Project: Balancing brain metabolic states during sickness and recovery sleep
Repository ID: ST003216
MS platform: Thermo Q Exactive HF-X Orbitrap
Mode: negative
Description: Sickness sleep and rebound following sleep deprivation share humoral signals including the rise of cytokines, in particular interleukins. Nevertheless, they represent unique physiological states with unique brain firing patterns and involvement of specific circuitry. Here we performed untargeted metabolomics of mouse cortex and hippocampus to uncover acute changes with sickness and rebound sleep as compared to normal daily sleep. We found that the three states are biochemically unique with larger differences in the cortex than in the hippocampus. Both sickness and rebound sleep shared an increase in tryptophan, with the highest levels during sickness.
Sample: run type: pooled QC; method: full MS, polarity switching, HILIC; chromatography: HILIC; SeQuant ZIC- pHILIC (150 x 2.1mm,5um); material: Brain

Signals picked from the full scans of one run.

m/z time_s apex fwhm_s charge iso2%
123.0216 12 4.7e5 26 - -
105.0556 12 4.6e5 10 - -
101.0607 13 4.2e6 8 - -
130.0409 13 3.0e5 7 - -
112.9855 17 7.9e5 10 - -
121.0294 18 4.1e6 7 - -
171.1390 18 1.6e6 37 - -
101.0607 19 4.4e6 9 - -
87.0451 19 3.6e6 14 - -
129.0920 19 2.5e6 21 - -
166.9936 19 1.2e6 34 - -
151.0400 20 6.9e5 29 - -
112.9855 21 7.4e5 5 - -
93.0345 27 4.0e6 26 - -
143.1076 27 3.4e6 30 - -
138.0196 28 3.6e6 23 - -
106.0410 32 3.5e6 15 - -
123.0216 33 4.4e5 8 - -
112.9855 35 8.3e5 45 - -
116.9284 36 7.0e5 13 - -
174.0407 37 1.3e6 101 - -
157.1233 38 4.3e6 22 - -
107.0362 41 1.4e6 5 - -
109.0406 41 1.4e6 6 - -
132.0566 41 9.4e5 5 - -
91.0301 41 7.5e5 6 - -
121.0518 41 6.8e5 5 - -
145.0519 41 6.6e5 5 - -
163.0626 41 5.7e5 5 - -
148.0515 41 5.2e5 5 - -
120.0566 41 5.2e5 6 - -
136.0515 41 5.1e5 6 - -
133.0519 41 4.6e5 5 - -
134.0359 41 4.0e5 6 - -
82.0410 41 3.8e5 6 - -
150.0672 41 3.4e5 6 - -
130.0409 41 3.2e5 6 - -
131.0362 41 3.1e5 5 - -
147.0676 41 3.0e5 5 - -
175.0625 41 3.0e5 5 - -
107.0443 41 2.9e5 6 - -
84.0090 42 1.0e6 39 - -
87.0451 43 3.7e6 19 - -
115.0400 43 9.2e5 23 - -
135.9450 43 7.4e5 14 - -
105.0556 44 5.6e5 40 - -
123.0215 44 4.8e5 8 - -
121.0294 45 4.4e6 14 - -
116.9285 50 5.5e5 26 - -
101.0607 51 4.4e6 25 - -
135.9450 52 7.7e5 11 - -
87.0451 53 3.6e6 7 - -
129.0921 53 2.3e6 5 - -
123.0216 53 4.7e5 14 - -
151.0400 54 6.9e5 15 - -
165.0192 54 4.8e5 79 - -
115.0764 56 4.5e6 7 - -
115.0400 56 9.3e5 19 - -
157.1233 57 4.3e6 19 - -
93.0345 57 3.8e6 9 - -
166.9936 57 1.1e6 17 - -
151.0400 59 6.6e5 6 - -
93.0345 64 4.0e6 22 - -
121.0294 65 4.2e6 8 - -
135.9450 66 7.4e5 23 - -
121.0294 67 4.4e6 24 - -
123.0215 67 4.8e5 11 - -
101.0607 69 4.1e6 3 - -
865.5040 73 6.8e5 9 1 -
101.0607 75 4.5e6 25 - -
534.9845 75 4.3e6 10 1 -
506.9894 75 3.0e6 11 1 -
473.2826 75 2.5e6 9 1 9
442.9934 75 2.3e6 11 1 -
421.2267 75 1.0e6 9 1 -
412.9830 75 7.3e5 10 - -
353.2155 75 7.3e5 10 - -
309.1744 75 6.5e5 9 - -
369.3009 75 6.4e5 9 - -
353.2003 75 6.2e5 10 - -
489.2777 75 6.1e5 9 1 -
362.2370 75 5.0e5 15 - -
291.2001 75 4.5e5 10 - -
183.0105 75 4.4e5 8 - -
81.2970 75 3.9e5 9 - -
878.4995 75 3.8e5 8 1 -
811.5339 75 3.5e5 7 1 -
81.2978 75 3.3e5 11 - -
337.1843 75 3.2e5 10 - -
410.2369 75 3.1e5 9 - -
266.1474 75 3.0e5 11 - -
333.2564 76 4.4e6 9 1 -
87.0451 76 3.5e6 19 - -
513.2752 76 2.0e6 8 1 -
885.5516 76 1.3e6 8 1 16
786.5305 76 1.0e6 6 1 -
788.5460 76 8.5e5 7 1 -
883.5354 76 8.4e5 7 1 -
309.2800 76 7.1e5 12 - -
91.0301 76 5.3e5 9 - -
132.0566 76 5.2e5 7 - -
107.0362 76 5.0e5 8 - -
323.1686 76 5.0e5 9 - -
309.1530 76 4.9e5 8 - -
832.5146 76 4.4e5 7 1 -
77.7931 76 4.0e5 12 - -
549.3202 76 3.9e5 9 - -
77.7938 76 3.4e5 11 - -
295.1374 76 3.2e5 9 - -
148.0516 76 3.1e5 9 - -
133.0519 76 3.0e5 7 - -
305.2482 77 1.9e6 10 1 -
416.7609 77 1.3e6 9 2 -
509.2884 77 1.1e6 12 1 -
555.2729 77 9.0e5 11 1 -
546.3203 77 7.6e5 11 - -
857.5199 77 5.9e5 7 1 -
467.3140 77 5.6e5 9 - -
283.1106 77 5.1e5 17 - -
760.5142 77 4.3e5 9 - -
76.0607 77 3.5e5 9 - -
392.7610 77 3.1e5 7 - -
199.1703 78 2.6e6 7 - -
73.0294 78 2.3e6 10 - -
75.8091 78 1.8e6 10 - -
75.8098 78 1.6e6 10 - -
331.2642 78 1.2e6 9 1 -
301.2173 78 8.1e5 11 1 65
255.2663 78 8.0e5 25 - -
329.2486 78 6.2e5 9 1 -
810.5303 78 4.9e5 8 - -
307.2642 78 4.4e5 9 - -
295.2277 78 4.4e5 18 - -
70.3130 78 4.2e5 9 - -
76.0600 78 3.7e5 9 - -
70.3136 78 3.6e5 11 - -
518.2888 78 3.6e5 8 - -
530.3254 78 3.1e5 10 - -
265.1396 78 3.0e5 9 - -
121.0294 79 4.2e6 10 - -
253.2175 79 2.7e6 10 1 18
241.2173 79 1.7e6 16 1 -
255.2250 79 1.1e6 16 - -
255.2269 79 8.0e5 8 - -
271.2278 79 7.1e5 11 - -
447.1344 79 6.5e5 16 1 -
82.0410 79 4.9e5 6 - -
269.1395 79 4.9e5 12 - -
136.0515 79 4.0e5 9 - -
145.0519 79 2.9e5 7 - -
93.0345 81 4.0e6 4 - -
277.1808 81 2.3e6 9 1 -
746.5143 81 2.2e6 9 1 -
772.5302 81 1.2e6 6 1 -
269.2124 81 9.2e5 9 - -
764.5252 81 8.9e5 7 1 -
788.5243 81 7.7e5 6 1 -
213.1860 81 7.7e5 8 - -
293.1758 81 7.0e5 8 1 -
722.5138 81 7.0e5 6 1 -
726.5453 81 6.7e5 7 - -
303.1882 81 6.3e5 10 - -
255.1980 81 6.2e5 26 - -
267.2330 81 6.2e5 13 - -
299.2017 81 5.6e5 9 - -
742.5404 81 5.6e5 9 - -
309.1701 81 4.5e5 9 - -
306.2431 81 3.2e5 9 - -
237.1861 81 3.1e5 9 - -
297.1484 81 2.9e5 8 - -
790.5406 82 2.6e6 7 1 -
762.5089 82 2.6e6 7 1 -
766.5407 82 2.2e6 7 1 -
248.0800 82 1.5e6 10 2 -
774.5455 82 1.2e6 7 1 28
750.5454 82 9.1e5 9 1 -
738.5090 82 8.3e5 6 1 -
608.3210 82 4.1e5 7 - -
249.1497 82 4.0e5 17 - -
241.0721 82 4.0e5 17 - -
697.2920 83 2.6e6 9 1 12
711.4236 83 1.2e6 10 1 -
77.2715 83 5.5e5 8 - -
298.0466 83 5.3e5 11 - -
213.1496 83 3.1e5 19 - -
240.0592 84 4.3e6 11 1 4
224.0279 84 2.8e6 12 - -
297.0469 84 2.8e6 11 - -
171.1390 84 2.4e6 62 - -
314.0778 84 2.2e6 11 - -
93.0012 84 1.5e6 14 - -
77.2721 84 4.0e5 8 - -
241.1445 84 3.6e5 21 - -
459.0084 84 3.4e5 9 - -
70.8168 85 4.5e6 7 - -
166.0403 85 3.1e6 7 - -
311.0992 85 2.3e6 10 - -
283.2368 85 7.4e5 13 - -
281.8812 85 6.5e5 16 - -
283.3505 85 5.0e5 6 - -
150.0090 85 3.8e5 10 - -
312.0983 85 3.6e5 11 - -
253.1444 85 3.1e5 13 - -
866.5566 86 1.4e6 19 - -
283.2494 86 1.3e6 9 - -
403.3064 86 8.2e5 12 - -
299.0264 86 6.8e5 17 - -
868.5710 86 6.4e5 6 - -
870.5875 86 5.1e5 13 1 -
255.2640 86 5.1e5 21 - -
700.5293 86 3.7e5 12 - -
758.5712 86 3.4e5 11 - -
151.0063 86 3.3e5 8 - -
371.0658 86 2.9e5 16 - -
842.5564 87 1.6e6 17 1 -
568.2682 87 8.7e5 12 1 -
373.0451 87 6.8e5 11 - -
846.5872 87 4.2e5 14 - -
313.2383 87 4.0e5 18 - -
299.0440 87 3.8e5 12 - -
297.1262 87 3.7e5 18 - -
110.0357 87 3.7e5 10 - -
693.4123 87 3.5e5 16 - -
315.2538 87 3.0e5 11 - -
820.5724 88 3.8e6 22 1 17
269.2485 88 3.3e6 17 1 -
311.2955 88 3.2e6 16 - -
71.0677 88 1.6e6 14 - -
71.0683 88 1.3e6 17 - -
284.2748 88 1.2e6 13 - -
339.3267 88 9.8e5 17 1 -
792.5410 88 7.0e5 14 - -
417.3221 88 5.3e5 13 - -
310.3115 88 4.8e5 16 - -
395.2745 88 4.6e5 8 - -
848.6026 88 3.5e5 21 - -
336.3273 88 3.4e5 16 - -
143.1076 89 4.5e6 65 - -
297.2432 89 3.9e6 12 1 -
87.0451 89 3.6e6 18 - -
401.2907 89 3.4e6 14 1 -
138.0195 89 3.0e6 6 - -
85.0294 89 1.7e6 11 - -
723.5960 89 1.3e6 9 1 -
284.2580 89 1.3e6 16 - -
83.0250 89 9.6e5 11 - -
219.1026 89 9.4e5 13 - -
189.0920 89 7.2e5 14 - -
282.3181 89 6.9e5 17 - -
771.5059 89 5.6e5 8 1 -
371.2801 89 5.3e5 9 - -
186.1134 89 5.3e5 11 - -
114.9361 89 3.2e5 21 - -
673.4819 89 3.0e5 19 - -
296.2593 91 3.9e6 12 1 -
133.0658 91 3.4e6 14 1 -
205.1596 91 1.7e6 10 - -
299.2589 91 1.2e6 25 - -
344.2806 91 1.1e6 16 - -
285.1260 91 1.1e6 8 - -
97.0294 91 1.1e6 16 - -
255.2008 91 8.7e5 18 - -
326.2701 91 7.3e5 16 - -
715.6098 91 5.9e5 8 1 -
373.2594 91 5.5e5 12 - -
297.2799 91 5.4e5 10 - -
699.4977 91 5.0e5 19 - -
141.0920 91 4.0e5 16 - -
256.1919 91 3.8e5 17 - -
395.2435 91 3.7e5 19 - -
211.1339 91 3.5e5 23 - -
552.2734 91 3.5e5 12 - -
795.5593 91 3.4e5 13 - -
727.5484 91 3.2e5 16 - -
818.5563 91 3.0e5 14 - -
283.2247 92 3.8e6 16 1 -
283.2760 92 2.2e6 12 - -
393.2777 92 1.5e6 13 1 -
70.5710 92 1.2e6 17 - -
84.0090 92 1.1e6 50 - -
255.2254 92 1.1e6 10 - -
70.5716 92 9.8e5 18 - -
312.2988 92 6.9e5 17 - -
619.2890 92 5.0e5 10 - -
177.0920 92 4.2e5 29 - -
281.2681 92 4.0e5 12 - -
385.1786 92 4.0e5 10 - -
373.2956 92 3.9e5 12 - -
185.1182 92 3.8e5 16 - -
191.0713 92 3.2e5 17 - -
280.2650 93 1.2e6 18 - -
314.2699 93 1.0e6 14 - -
329.2694 93 1.0e6 16 - -
145.0505 93 9.6e5 18 - -
457.1868 93 9.2e5 14 1 -
284.6575 93 6.1e5 16 - -
867.5598 93 5.9e5 14 - -
268.2644 93 4.4e5 13 - -
268.2283 93 3.4e5 8 - -
283.2569 94 3.7e6 11 - -
184.9611 94 1.3e6 10 - -
284.2554 94 4.4e5 16 - -
125.0970 94 3.2e5 19 - -
223.1339 94 3.0e5 9 - -
242.1762 95 3.2e6 8 1 -
298.2748 95 1.9e6 12 1 -
528.3095 95 6.0e5 14 - -
209.1182 95 3.7e5 10 - -
791.5931 95 3.6e5 16 - -
221.1183 95 3.5e5 26 - -
193.0869 95 3.2e5 22 - -
111.0199 95 3.1e5 27 - -
121.0294 96 4.2e6 18 - -
106.0409 96 4.1e6 3 - -
129.0920 96 2.9e6 64 - -
283.3036 96 2.4e6 8 - -
226.1812 96 1.0e6 9 - -
312.2543 96 9.1e5 11 - -
155.1077 96 6.3e5 16 - -
282.3203 96 4.9e5 10 - -
127.0399 96 4.3e5 22 - -
482.2160 96 3.5e5 8 - -
107.0501 96 3.0e5 20 - -
112.9855 97 3.8e6 4 - -
93.0345 97 3.8e6 35 - -
500.2785 97 3.2e6 11 1 6
478.2940 97 2.5e6 11 1 -
462.2990 97 2.0e6 12 1 -
149.0094 97 1.9e6 7 - -
185.0277 97 1.2e6 8 - -
241.0846 97 7.6e5 6 - -
464.3144 97 7.0e5 12 1 -
794.5563 97 5.1e5 23 - -
153.0920 97 3.0e5 20 - -
264.1603 97 2.9e5 7 - -
171.1026 98 1.6e6 16 - -
480.3095 98 1.5e6 13 1 -
215.1106 98 6.3e5 9 - -
163.0764 98 5.4e5 8 - -
212.1655 98 4.5e5 7 - -
229.1557 98 4.4e5 4 - -
436.2831 100 7.3e5 10 - -
214.0543 100 5.1e5 7 - -
228.1605 100 5.1e5 8 - -
99.0451 100 4.2e5 33 - -
163.1128 101 4.2e5 15 - -
199.7695 101 4.0e5 9 - -
789.5775 101 3.5e5 18 - -
105.0376 102 8.7e5 7 - -
301.1207 102 5.8e5 7 - -
127.0764 102 4.2e5 21 - -
71.0138 102 3.8e5 20 - -
628.3262 102 3.4e5 9 - -
300.1815 103 1.9e6 8 1 -
452.2783 103 1.4e6 11 1 -
357.2031 103 1.3e6 7 1 -
282.2713 103 4.1e5 6 - -
300.1577 103 3.3e5 9 - -
463.2834 104 6.1e5 9 - -
149.0607 104 5.2e5 11 - -
213.9638 104 4.1e5 10 - -
137.0243 104 3.7e5 7 - -
522.3562 104 3.7e5 9 - -
155.0713 104 3.6e5 16 - -
111.0450 104 3.4e5 20 - -
403.0201 104 3.2e5 7 - -
506.3250 104 3.0e5 13 - -
582.3417 105 3.5e6 8 1 -
584.3575 105 2.1e6 9 1 -
254.1163 105 1.8e6 6 - -
437.2673 105 1.7e6 9 1 -
131.0713 105 1.0e6 7 - -
157.0869 105 8.6e5 12 - -
461.2675 105 8.2e5 8 1 -
520.3409 105 5.7e5 8 - -
604.3262 105 5.0e5 9 - -
202.1084 105 4.4e5 6 - -
113.0607 105 4.0e5 21 - -
490.2939 105 3.6e5 9 - -
170.1186 105 3.5e5 10 - -
494.3254 106 2.5e6 7 1 -
171.0121 106 2.2e6 6 - -
464.2781 106 1.1e6 7 1 -
225.0076 106 7.6e5 6 - -
214.1449 106 6.9e5 4 - -
83.0251 106 6.8e5 11 - -
180.0193 106 5.9e5 6 - -
206.0822 106 5.6e5 4 - -
152.9958 106 5.4e5 7 - -
419.2569 106 4.0e5 25 - -
208.1028 106 3.8e5 3 - -
227.1288 106 3.0e5 20 - -
237.1244 107 4.2e6 25 1 -
151.0400 107 1.4e6 19 1 -
135.0451 107 1.1e6 4 - -
222.0264 107 9.9e5 3 - -
172.0979 107 6.7e5 4 - -
468.2494 107 5.1e5 6 - -
236.1057 107 4.2e5 4 - -
293.1500 107 3.6e5 6 - -
